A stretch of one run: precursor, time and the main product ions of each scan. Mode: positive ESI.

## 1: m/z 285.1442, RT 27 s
138.054,0.10  152.056,0.13  153.043,0.11  178.083,0.06  195.113,0.07  197.093,1.00  198.098,0.10  224.118,0.06  226.131,0.21  239.100,0.06  241.081,0.55  242.082,0.07  270.120,0.20  285.145,0.38

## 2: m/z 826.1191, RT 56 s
188.070,0.29  189.072,0.06  203.058,0.03  205.097,0.15  206.099,0.02  622.029,1.00  623.032,0.18  624.023,0.03

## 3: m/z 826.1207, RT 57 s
146.061,0.04  188.071,0.32  189.074,0.06  205.097,0.16  206.101,0.03  622.029,1.00  623.031,0.15  624.035,0.03

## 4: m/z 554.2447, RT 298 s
518.219,0.04  536.237,0.10  538.280,0.03  554.247,1.00

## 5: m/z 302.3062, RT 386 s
88.076,0.07  258.281,0.05  284.296,0.18  302.304,1.00

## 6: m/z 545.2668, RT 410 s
86.097,0.03  104.108,0.19  125.000,0.04  184.074,1.00  185.077,0.06  258.112,0.02  483.251,0.03  526.331,0.04

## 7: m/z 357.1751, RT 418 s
115.974,0.07  148.007,0.06  183.038,0.06  201.045,0.07  202.049,0.06  203.061,0.09  210.056,0.07  241.073,0.08  243.090,0.06  249.079,0.14  267.084,0.08  339.162,1.00  340.168,0.25  357.173,0.52

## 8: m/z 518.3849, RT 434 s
85.029,0.11  86.096,0.04  104.106,0.12  145.051,0.06  184.073,1.00  518.383,0.19

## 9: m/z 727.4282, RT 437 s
365.179,0.58  366.182,0.14  367.222,0.04  383.191,1.00  384.192,0.24  385.198,0.03  401.202,0.03

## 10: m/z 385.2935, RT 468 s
265.148,0.05  283.163,0.12  301.160,0.06  385.294,1.00

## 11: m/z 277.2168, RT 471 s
91.055,0.38  93.071,0.80  95.086,0.43  105.071,0.50  107.086,0.73  119.086,0.46  121.101,1.00  131.086,0.37  133.101,0.64  135.117,0.81  147.117,0.71  149.132,0.68  163.149,0.48  277.215,0.58

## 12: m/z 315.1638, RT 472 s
97.968,0.05  137.028,0.05  141.024,0.03  155.038,0.03  167.038,0.05  185.050,0.04  197.050,0.03  203.060,0.04  215.059,0.04  225.081,0.06  237.081,0.03  243.090,0.05  255.091,0.04  315.164,1.00

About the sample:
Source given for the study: food metagenome
Acquired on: maXis
Study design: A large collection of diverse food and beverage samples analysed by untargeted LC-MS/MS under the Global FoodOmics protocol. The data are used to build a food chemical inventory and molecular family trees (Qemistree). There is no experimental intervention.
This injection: material: herring 22; method: dilution 5x
Project: GFOP - subsets - Qemistree
MassIVE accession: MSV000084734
